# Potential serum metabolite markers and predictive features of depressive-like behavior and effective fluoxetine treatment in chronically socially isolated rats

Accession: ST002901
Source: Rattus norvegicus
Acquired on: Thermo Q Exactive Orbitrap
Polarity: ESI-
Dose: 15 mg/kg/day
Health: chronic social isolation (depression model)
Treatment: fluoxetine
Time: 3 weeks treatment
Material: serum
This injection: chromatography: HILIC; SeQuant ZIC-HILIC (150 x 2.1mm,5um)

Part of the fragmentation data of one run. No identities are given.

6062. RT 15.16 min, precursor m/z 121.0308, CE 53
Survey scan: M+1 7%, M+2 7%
strong (>30%): 121.0309
medium (5-30%): 50.4612 54.4428 72.1103 91.9735 105.6081 112.2046

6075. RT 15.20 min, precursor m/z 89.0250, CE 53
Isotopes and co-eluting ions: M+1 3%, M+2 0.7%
strong (>30%): 89.0251
weak (<5%): 71.0140 87.0096

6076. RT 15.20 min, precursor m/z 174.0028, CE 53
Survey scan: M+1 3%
strong (>30%): 61.9883
medium (5-30%): 82.9857
weak (<5%): 91.9741 160.5379

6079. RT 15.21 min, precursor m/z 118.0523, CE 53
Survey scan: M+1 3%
strong (>30%): 52.6422 54.9960 61.2984 74.0250 118.0522
medium (5-30%): 59.1220 60.5905

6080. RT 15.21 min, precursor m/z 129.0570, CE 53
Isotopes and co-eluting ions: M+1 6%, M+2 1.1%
strong (>30%): 55.9710 74.9941 85.0666 102.9899

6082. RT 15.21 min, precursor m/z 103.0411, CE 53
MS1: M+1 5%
strong (>30%): 50.3642 57.1950 62.9958 66.6446 72.0674 72.2817 88.2739 89.6629

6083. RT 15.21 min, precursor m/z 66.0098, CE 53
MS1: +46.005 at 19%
strong (>30%): 66.0097
medium (5-30%): 52.6284 57.1767 57.9191 58.0817 60.7709

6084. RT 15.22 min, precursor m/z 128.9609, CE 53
strong (>30%): 51.0099 84.9437 91.9767

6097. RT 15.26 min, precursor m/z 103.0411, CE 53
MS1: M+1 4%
strong (>30%): 57.0344 59.0137 73.0296 103.0411

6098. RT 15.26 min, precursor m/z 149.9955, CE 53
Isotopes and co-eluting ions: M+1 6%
strong (>30%): 51.9519 65.9633 91.0979 149.9957

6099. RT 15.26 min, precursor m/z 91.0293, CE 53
strong (>30%): 91.0295
medium (5-30%): 50.9936 64.1232 70.6718 73.7507

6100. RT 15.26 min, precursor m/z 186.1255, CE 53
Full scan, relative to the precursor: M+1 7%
strong (>30%): 186.1254
medium (5-30%): 50.0037 75.1645 78.9289 79.3529

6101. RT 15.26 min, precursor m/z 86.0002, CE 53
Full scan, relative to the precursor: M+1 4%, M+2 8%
strong (>30%): 86.0002
medium (5-30%): 61.9574 70.4907 74.7149 77.6343 80.2664

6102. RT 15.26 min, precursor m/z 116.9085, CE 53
strong (>30%): 73.0297 99.9268
medium (5-30%): 56.0834 70.0244

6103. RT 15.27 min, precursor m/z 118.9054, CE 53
strong (>30%): 55.7484 63.2371 67.1614 81.8691 98.8167

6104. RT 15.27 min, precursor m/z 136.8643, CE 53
strong (>30%): 93.0354 136.8640
medium (5-30%): 80.0426 86.0573 94.9378

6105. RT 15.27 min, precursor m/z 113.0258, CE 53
strong (>30%): 68.9958 91.9731
medium (5-30%): 52.7435 71.1812 113.0263

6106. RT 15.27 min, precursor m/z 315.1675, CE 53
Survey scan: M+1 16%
strong (>30%): 54.9895 91.9775 209.8835 215.1339 248.0736 305.9586

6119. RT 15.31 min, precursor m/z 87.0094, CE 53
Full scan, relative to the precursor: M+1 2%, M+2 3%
strong (>30%): 87.0095
medium (5-30%): 57.2188 59.3965

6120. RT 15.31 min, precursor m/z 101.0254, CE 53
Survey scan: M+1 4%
strong (>30%): 50.5171 51.5309 59.0137 63.8210 71.0140 73.0297 78.2529

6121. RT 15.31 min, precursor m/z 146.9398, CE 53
strong (>30%): 61.9883
medium (5-30%): 81.0054 89.0252 102.9501
weak (<5%): 54.0054 70.9815 89.1009

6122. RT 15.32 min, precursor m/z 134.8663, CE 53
strong (>30%): 75.0092 91.9753 134.8664
medium (5-30%): 50.0422 89.0246

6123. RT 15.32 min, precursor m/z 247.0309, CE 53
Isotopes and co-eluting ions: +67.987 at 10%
strong (>30%): 64.9522 68.9736 77.0110 90.9275 124.0212 188.1754

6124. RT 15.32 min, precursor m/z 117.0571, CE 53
strong (>30%): 71.0504 79.1089 91.9743 99.9269

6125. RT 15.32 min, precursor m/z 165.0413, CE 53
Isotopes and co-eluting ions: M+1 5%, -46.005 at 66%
strong (>30%): 52.7522 75.0091 146.1016

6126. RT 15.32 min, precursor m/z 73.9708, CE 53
strong (>30%): 73.9705

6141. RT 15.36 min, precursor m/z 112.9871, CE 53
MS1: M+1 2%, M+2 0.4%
strong (>30%): 68.9957
medium (5-30%): 63.7386 76.4598 84.8651 85.0301 102.7243

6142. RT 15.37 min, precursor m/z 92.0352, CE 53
strong (>30%): 92.0353
medium (5-30%): 77.0682 78.4793

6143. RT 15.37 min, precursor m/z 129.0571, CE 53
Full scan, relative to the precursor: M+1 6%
strong (>30%): 57.2961 65.5155 66.5290 70.6147 84.9437 88.2279 96.6926 125.3100 129.0575

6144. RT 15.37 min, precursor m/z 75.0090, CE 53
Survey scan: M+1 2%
strong (>30%): 75.0090
medium (5-30%): 50.3024 51.0047 61.8117
